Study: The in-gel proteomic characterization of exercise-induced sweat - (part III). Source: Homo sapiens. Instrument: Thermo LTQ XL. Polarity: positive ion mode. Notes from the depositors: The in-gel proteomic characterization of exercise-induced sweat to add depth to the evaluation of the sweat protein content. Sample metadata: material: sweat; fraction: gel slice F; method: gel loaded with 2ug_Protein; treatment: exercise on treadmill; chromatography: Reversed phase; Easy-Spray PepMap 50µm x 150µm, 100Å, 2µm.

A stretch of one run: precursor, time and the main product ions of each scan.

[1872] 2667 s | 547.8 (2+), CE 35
strong (>30%): 498.4 533.8
medium (5-30%): 440.8 475.4 489.4 525.0 538.9 580.3 748.4 995.5

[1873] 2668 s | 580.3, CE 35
strong (>30%): 463.2 481.2 552.3 562.3
medium (5-30%): 237.1 336.3 352.2 451.2 534.3 535.3

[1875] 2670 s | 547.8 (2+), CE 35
strong (>30%): 498.4 533.9
medium (5-30%): 440.8 475.3 489.2 525.0 539.0 580.3 748.3 995.5

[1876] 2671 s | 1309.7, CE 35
strong (>30%): 710.4 1291.7 1292.8
medium (5-30%): 1121.6 1139.6 1261.7 1273.7 1274.7
weak (<5%): 825.6 1279.8

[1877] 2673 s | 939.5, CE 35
strong (>30%): 710.5 922.6
weak (<5%): 921.6

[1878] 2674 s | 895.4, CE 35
strong (>30%): 552.2 681.5 750.4 778.3 796.4 867.5 877.4
medium (5-30%): 727.5 780.3 849.5

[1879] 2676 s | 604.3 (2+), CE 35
strong (>30%): 554.9 590.3
medium (5-30%): 481.4 497.3 530.9 546.0 580.8 586.2 595.5 1011.6

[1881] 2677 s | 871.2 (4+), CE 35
strong (>30%): 544.5 799.3 1087.6 1148.9 1198.4
medium (5-30%): 728.5 766.3 971.8 1055.8 1088.7

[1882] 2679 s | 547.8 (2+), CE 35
strong (>30%): 498.4 533.8
medium (5-30%): 440.8 475.3 489.3 538.9 580.4 748.4 977.5 995.6

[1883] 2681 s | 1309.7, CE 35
strong (>30%): 710.5 1291.8 1292.9
medium (5-30%): 1139.6 1273.9 1274.8 1279.9 1291.2
weak (<5%): 808.6 1121.7

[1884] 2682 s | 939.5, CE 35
strong (>30%): 710.5 922.6
weak (<5%): 921.4

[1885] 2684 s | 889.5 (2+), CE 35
strong (>30%): 723.4 794.5 871.6 966.4 1008.6 1055.6 1419.7 1532.7
medium (5-30%): 563.3 1037.5

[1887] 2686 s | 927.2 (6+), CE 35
strong (>30%): 780.3 882.2 900.4 903.7 957.6 968.3 1129.6 1144.2 1182.1 1201.3

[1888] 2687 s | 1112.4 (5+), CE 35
strong (>30%): 959.1 1053.2 1196.1 1220.6 1225.0 1253.3 1281.8 1343.7 1437.6 1438.5

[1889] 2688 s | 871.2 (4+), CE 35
strong (>30%): 544.5 799.2 1087.6 1148.8 1198.1 1198.7
medium (5-30%): 728.5 766.2 971.5 1055.6

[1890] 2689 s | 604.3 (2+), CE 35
strong (>30%): 497.5 509.9 554.9 580.6 585.3 586.1 590.4 594.6 628.6
medium (5-30%): 993.5

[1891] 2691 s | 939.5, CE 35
strong (>30%): 710.4 922.6
weak (<5%): 922.0

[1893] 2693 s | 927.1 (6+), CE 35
strong (>30%): 882.2 900.3 903.9 968.4 1110.7 1129.8 1138.3 1144.2 1157.7 1201.2

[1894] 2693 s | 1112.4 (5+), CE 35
strong (>30%): 959.0 1053.1 1171.5 1196.3 1224.5 1225.2 1253.3 1281.8 1343.6 1437.9

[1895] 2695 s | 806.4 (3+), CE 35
strong (>30%): 975.1 1122.3
medium (5-30%): 469.3 554.9 597.3 730.9 911.0 939.5 1048.5 1113.3

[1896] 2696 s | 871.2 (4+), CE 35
strong (>30%): 544.5 799.2 1087.6 1148.8 1198.3
medium (5-30%): 766.1 852.6 853.4 971.6 1055.6

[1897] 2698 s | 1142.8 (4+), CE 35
strong (>30%): 932.6 959.2 1045.6 1127.2 1213.3 1251.2 1429.2 1437.2 1438.1
medium (5-30%): 1201.7

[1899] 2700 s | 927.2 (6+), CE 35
strong (>30%): 758.5 780.2 882.3 903.7 957.5 1110.6 1144.3 1179.4 1196.7 1201.2

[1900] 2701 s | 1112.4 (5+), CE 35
strong (>30%): 958.9 1053.0 1171.7 1196.4 1201.6 1224.5 1225.3 1253.6 1343.6 1437.6

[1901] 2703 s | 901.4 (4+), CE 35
strong (>30%): 846.8 851.2
medium (5-30%): 473.3 842.5 871.8 1128.9 1134.4 1135.1 1135.8 1206.7

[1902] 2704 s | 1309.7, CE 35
strong (>30%): 710.5 1291.7 1292.8
medium (5-30%): 825.4 1121.6 1139.9 1273.7 1274.6 1279.8
weak (<5%): 922.6

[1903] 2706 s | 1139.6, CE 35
strong (>30%): 710.4 1122.7
medium (5-30%): 1064.0 1109.8 1112.9 1118.5 1121.6
weak (<5%): 922.6 1097.9 1105.7

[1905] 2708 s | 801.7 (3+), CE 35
strong (>30%): 1115.3
medium (5-30%): 469.3 548.0 723.9 904.2 939.5 968.1 968.7 1041.8 1106.5

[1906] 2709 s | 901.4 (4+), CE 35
strong (>30%): 846.9 851.2
medium (5-30%): 473.3 725.4 842.5 872.0 1128.4 1134.5 1135.3 1206.7

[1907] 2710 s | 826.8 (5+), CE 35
strong (>30%): 901.7
medium (5-30%): 710.9 711.6 794.8 993.0
weak (<5%): 942.2 952.5
